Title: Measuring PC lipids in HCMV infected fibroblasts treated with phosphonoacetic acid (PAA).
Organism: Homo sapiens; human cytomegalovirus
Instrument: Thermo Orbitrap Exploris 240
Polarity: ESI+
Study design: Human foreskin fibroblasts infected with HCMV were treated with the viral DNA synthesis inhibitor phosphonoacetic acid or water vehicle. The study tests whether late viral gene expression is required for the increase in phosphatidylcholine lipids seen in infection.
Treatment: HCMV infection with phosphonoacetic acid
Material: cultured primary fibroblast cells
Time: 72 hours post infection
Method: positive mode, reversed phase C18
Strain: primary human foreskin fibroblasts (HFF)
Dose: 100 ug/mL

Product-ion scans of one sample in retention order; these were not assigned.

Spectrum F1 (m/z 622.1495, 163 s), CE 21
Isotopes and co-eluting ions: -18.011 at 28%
<peaks>
158.0124[23]
232.1492[28]
434.3848[28]
452.9804[28]
485.0093[35]
499.0240[100]
519.4332[27]
</peaks>

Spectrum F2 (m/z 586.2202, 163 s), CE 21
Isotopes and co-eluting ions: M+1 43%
<peaks>
74.0970[68]
88.1121[72]
89.0396[92]
109.9444[76]
130.0182[74]
174.0822[73]
202.0899[100]
203.7776[71]
383.1492[73]
557.9261[90]
568.7652[87]
</peaks>

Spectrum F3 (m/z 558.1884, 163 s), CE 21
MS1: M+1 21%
<peaks>
95.0582[89]
97.1011[93]
169.1416[100]
210.0944[95]
212.0640[86]
389.0437[94]
</peaks>

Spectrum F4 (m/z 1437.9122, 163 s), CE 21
<peaks>
335.9057[92]
374.0186[73]
382.8535[76]
550.7316[73]
604.4573[100]
679.9010[74]
693.2707[73]
701.2469[82]
737.2841[83]
775.8283[77]
1002.9214[77]
1183.5402[85]
1225.1160[84]
1307.6034[76]
1374.6875[81]
</peaks>

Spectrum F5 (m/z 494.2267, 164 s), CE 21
<peaks>
55.9889[48]
81.8695[52]
102.1277[67]
105.8762[56]
116.9163[56]
126.0196[48]
136.1320[47]
203.0851[100]
248.8044[43]
266.8138[46]
387.8476[46]
480.8949[53]
</peaks>

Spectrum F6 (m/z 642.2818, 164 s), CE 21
<peaks>
286.7741[93]
328.0606[94]
397.3640[95]
465.4648[100]
</peaks>

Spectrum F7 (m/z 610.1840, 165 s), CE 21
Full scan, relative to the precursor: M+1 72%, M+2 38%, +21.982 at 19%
<peaks>
82.9451[7]
221.0844[14]
281.0521[11]
285.0106[8]
299.0618[9]
355.0700[85]
547.0055[9]
560.4567[7]
610.1837[100]
</peaks>

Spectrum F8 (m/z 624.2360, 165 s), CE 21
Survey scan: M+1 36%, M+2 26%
<peaks>
119.9350[14]
202.0775[100]
203.0835[16]
223.0963[16]
239.0953[21]
295.1040[26]
369.1229[17]
385.9930[11]
412.7368[15]
418.9241[12]
428.1453[14]
624.2355[36]
</peaks>

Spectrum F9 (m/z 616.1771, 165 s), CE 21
<peaks>
89.0892[4]
200.9460[4]
216.1297[3]
244.2312[4]
527.7339[4]
557.1577[4]
600.2888[4]
616.1760[100]
</peaks>

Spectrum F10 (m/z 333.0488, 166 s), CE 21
<peaks>
52.0005[6]
60.0284[6]
80.9478[6]
91.0541[8]
92.0880[6]
112.0350[6]
117.9081[6]
199.8290[6]
240.2684[6]
275.0076[12]
276.9865[14]
291.0015[21]
305.0172[9]
333.0485[100]
</peaks>

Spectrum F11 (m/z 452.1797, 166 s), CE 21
<peaks>
50.6961[72]
58.5524[72]
60.0809[88]
87.0808[100]
119.6536[85]
216.2250[77]
249.6264[77]
</peaks>

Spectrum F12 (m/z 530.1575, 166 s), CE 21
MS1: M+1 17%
<peaks>
133.5781[100]
214.1686[95]
329.7551[92]
512.8376[90]
</peaks>

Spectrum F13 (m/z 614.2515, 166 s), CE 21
<peaks>
104.9305[80]
109.0530[89]
113.9463[91]
142.9561[86]
207.2651[84]
307.2078[100]
499.4606[82]
</peaks>

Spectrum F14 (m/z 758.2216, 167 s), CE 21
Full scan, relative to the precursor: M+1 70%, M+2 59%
<peaks>
149.0450[5]
167.0555[3]
171.8465[2]
221.0847[5]
225.0437[5]
239.0950[7]
281.0511[13]
299.0615[26]
311.2859[2]
341.0177[6]
355.0702[12]
359.0283[11]
415.0367[10]
429.0883[10]
503.1081[11]
758.2216[100]
</peaks>

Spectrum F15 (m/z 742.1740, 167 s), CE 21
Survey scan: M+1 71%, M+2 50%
<peaks>
128.1219[17]
134.0042[17]
203.0849[97]
360.0192[21]
498.9337[25]
512.9477[100]
530.9612[27]
537.8882[20]
</peaks>

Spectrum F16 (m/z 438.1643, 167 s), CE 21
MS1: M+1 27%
<peaks>
61.0348[64]
121.9200[58]
176.0339[70]
202.0896[100]
356.3846[68]
</peaks>

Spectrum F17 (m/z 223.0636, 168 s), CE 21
<peaks>
53.9368[2]
107.8733[2]
115.0465[2]
149.0231[5]
203.0857[17]
207.0325[9]
223.0636[100]
</peaks>

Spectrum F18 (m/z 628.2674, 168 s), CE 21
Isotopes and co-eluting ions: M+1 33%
<peaks>
80.9479[88]
195.2246[89]
246.7838[99]
269.0511[84]
296.7508[100]
</peaks>

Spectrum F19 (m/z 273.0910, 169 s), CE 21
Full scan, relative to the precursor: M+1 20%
<peaks>
273.0910[100]
273.1849[1]
273.2212[1]
</peaks>

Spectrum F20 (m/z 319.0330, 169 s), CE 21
<peaks>
83.0295[8]
190.1981[8]
202.0898[14]
207.1917[8]
256.9982[8]
275.0068[43]
305.0174[100]
319.0327[92]
</peaks>

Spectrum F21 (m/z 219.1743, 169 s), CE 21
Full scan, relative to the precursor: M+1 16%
<peaks>
80.0365[4]
102.9671[5]
219.1742[100]
</peaks>

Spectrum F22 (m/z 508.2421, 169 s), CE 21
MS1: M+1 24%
<peaks>
80.9480[23]
166.8719[18]
169.0099[21]
203.0856[100]
221.1703[20]
242.1352[20]
284.3187[18]
382.0396[18]
443.7456[17]
</peaks>

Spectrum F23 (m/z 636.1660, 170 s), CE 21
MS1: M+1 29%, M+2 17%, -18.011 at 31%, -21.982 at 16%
<peaks>
161.0192[87]
195.2182[96]
209.0739[95]
252.0710[100]
252.7455[97]
294.7231[96]
</peaks>

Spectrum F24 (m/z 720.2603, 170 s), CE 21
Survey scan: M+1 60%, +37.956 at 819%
<peaks>
102.1279[97]
193.0878[97]
213.9443[88]
246.7741[91]
268.8089[100]
484.0776[92]
</peaks>

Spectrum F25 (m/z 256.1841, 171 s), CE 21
<peaks>
80.9480[5]
88.0757[3]
194.0096[12]
203.0858[11]
256.1844[100]
</peaks>

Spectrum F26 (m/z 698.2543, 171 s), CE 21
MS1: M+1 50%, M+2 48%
<peaks>
136.8505[22]
142.0430[19]
190.8841[19]
221.0842[39]
225.0429[31]
239.0953[26]
295.1024[25]
342.2660[18]
369.1214[52]
444.9968[19]
469.3020[18]
542.4352[22]
698.2546[100]
</peaks>

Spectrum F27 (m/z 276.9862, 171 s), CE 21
<peaks>
83.0349[13]
113.8500[15]
141.0249[15]
161.0967[13]
203.0851[90]
221.1174[23]
234.1846[27]
235.1689[40]
262.9706[30]
276.9864[100]
</peaks>

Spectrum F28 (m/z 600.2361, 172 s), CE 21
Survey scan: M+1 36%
<peaks>
156.0436[96]
231.1908[98]
302.8212[95]
326.7781[90]
411.7660[93]
528.5051[100]
600.2385[94]
</peaks>

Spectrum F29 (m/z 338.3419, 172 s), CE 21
<peaks>
141.1333[7]
271.9160[7]
338.3414[100]
</peaks>

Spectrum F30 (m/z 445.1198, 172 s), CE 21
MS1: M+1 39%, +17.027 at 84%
<peaks>
53.0673[35]
73.0469[51]
80.9479[33]
113.9404[36]
145.0128[37]
210.8745[36]
329.2230[35]
341.0164[55]
359.0282[100]
429.0886[70]
445.1186[69]
</peaks>

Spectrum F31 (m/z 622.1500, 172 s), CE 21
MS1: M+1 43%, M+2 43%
<peaks>
80.9478[43]
83.0885[30]
112.8952[29]
151.0567[26]
189.0397[26]
239.1960[27]
427.1384[31]
452.9786[31]
492.1168[26]
499.0236[100]
</peaks>

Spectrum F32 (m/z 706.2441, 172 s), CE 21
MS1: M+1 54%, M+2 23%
<peaks>
88.1122[20]
110.9997[13]
140.8784[13]
202.0774[100]
203.0834[20]
589.8262[13]
600.2147[20]
660.7821[13]
</peaks>

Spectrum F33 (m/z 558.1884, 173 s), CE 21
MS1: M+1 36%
<peaks>
73.9131[65]
74.9095[75]
80.9479[100]
203.0850[95]
227.2355[71]
260.3120[73]
404.7515[66]
434.2152[78]
</peaks>

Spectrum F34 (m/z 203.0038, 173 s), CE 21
<peaks>
103.9225[7]
114.9414[7]
148.9390[7]
161.0956[12]
184.1698[9]
184.9934[11]
188.9881[16]
203.0037[100]
</peaks>

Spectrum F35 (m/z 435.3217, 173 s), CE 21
<peaks>
111.8825[66]
123.0062[66]
160.1714[64]
318.9423[100]
</peaks>

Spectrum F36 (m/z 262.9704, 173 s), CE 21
<peaks>
96.0884[19]
116.0526[23]
203.0856[34]
262.9712[100]
</peaks>

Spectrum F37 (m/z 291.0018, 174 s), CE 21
<peaks>
60.9951[10]
80.9480[10]
88.0075[9]
123.9235[10]
211.9971[11]
212.2089[10]
216.0490[12]
221.1539[16]
260.9911[11]
276.9861[59]
291.0019[100]
</peaks>

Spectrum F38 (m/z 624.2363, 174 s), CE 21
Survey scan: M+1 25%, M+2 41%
<peaks>
86.0233[18]
92.8887[18]
155.0531[18]
188.9232[18]
190.9342[19]
204.2234[19]
221.0854[21]
226.8016[19]
239.0949[19]
261.3185[18]
295.1031[38]
369.2491[17]
383.0419[18]
473.3846[21]
486.6892[20]
624.2365[100]
</peaks>

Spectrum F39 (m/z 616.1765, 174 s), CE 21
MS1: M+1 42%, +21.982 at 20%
<peaks>
105.8738[4]
122.1587[3]
143.9939[3]
198.9928[3]
202.0779[26]
203.0852[5]
466.9191[3]
473.0264[4]
493.4841[3]
499.8020[3]
508.0028[3]
570.4410[3]
616.1775[100]
</peaks>

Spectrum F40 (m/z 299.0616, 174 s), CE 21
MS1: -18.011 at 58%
<peaks>
93.9230[58]
96.0726[64]
142.1439[61]
154.1082[57]
250.9846[68]
299.0623[100]
</peaks>

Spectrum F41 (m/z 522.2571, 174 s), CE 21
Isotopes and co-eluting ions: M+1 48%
<peaks>
165.8667[13]
180.0037[13]
188.7904[12]
202.0773[100]
203.0843[25]
262.8008[14]
413.9908[14]
419.9602[13]
</peaks>

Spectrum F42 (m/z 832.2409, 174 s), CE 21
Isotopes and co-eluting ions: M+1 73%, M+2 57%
<peaks>
95.9241[5]
205.1479[5]
221.0847[8]
239.0948[15]
281.0523[5]
284.7760[5]
299.0623[21]
355.0703[51]
359.0303[6]
388.2010[5]
415.0376[7]
429.0905[8]
481.0357[4]
497.1877[5]
741.3081[5]
832.2409[100]
</peaks>

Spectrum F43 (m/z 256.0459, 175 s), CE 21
<peaks>
194.0095[64]
203.0851[70]
256.0459[100]
</peaks>

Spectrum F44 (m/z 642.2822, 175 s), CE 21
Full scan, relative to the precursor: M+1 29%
<peaks>
77.9679[86]
85.9397[95]
102.1277[100]
145.9960[88]
174.9805[84]
375.6922[89]
</peaks>

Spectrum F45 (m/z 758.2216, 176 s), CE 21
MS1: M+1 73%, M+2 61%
<peaks>
99.8752[2]
147.8991[2]
149.0449[8]
203.0857[24]
221.0843[9]
225.0430[4]
239.0947[6]
281.0515[16]
299.0622[23]
341.0192[8]
344.9768[3]
355.0695[12]
359.0287[15]
415.0380[10]
429.0879[13]
503.1073[10]
654.4861[2]
721.1979[2]
758.2214[100]
</peaks>

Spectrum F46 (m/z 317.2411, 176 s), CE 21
<peaks>
91.9942[72]
160.9749[76]
299.1618[100]
305.8674[71]
</peaks>

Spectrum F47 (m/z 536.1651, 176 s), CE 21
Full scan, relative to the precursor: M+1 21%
<peaks>
69.9313[28]
80.9479[31]
82.9094[37]
140.0428[33]
158.0009[29]
281.0513[62]
299.0621[100]
332.3850[28]
396.2872[30]
415.0372[47]
439.7104[33]
471.4295[32]
536.1672[72]
</peaks>

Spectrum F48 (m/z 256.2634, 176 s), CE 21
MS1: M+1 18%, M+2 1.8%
<peaks>
194.0092[2]
256.2634[100]
</peaks>

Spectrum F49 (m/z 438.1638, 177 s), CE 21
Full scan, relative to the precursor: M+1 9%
<peaks>
103.2806[93]
144.4368[92]
164.7419[89]
222.1310[91]
265.3947[100]
430.3326[87]
</peaks>

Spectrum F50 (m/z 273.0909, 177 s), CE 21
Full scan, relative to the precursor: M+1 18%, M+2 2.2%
<peaks>
273.0909[100]
273.1835[2]
273.2217[2]
</peaks>

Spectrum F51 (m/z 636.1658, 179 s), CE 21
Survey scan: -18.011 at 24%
<peaks>
83.9045[80]
105.0439[85]
158.9602[93]
279.1453[79]
293.0859[100]
302.8698[93]
616.6703[87]
</peaks>
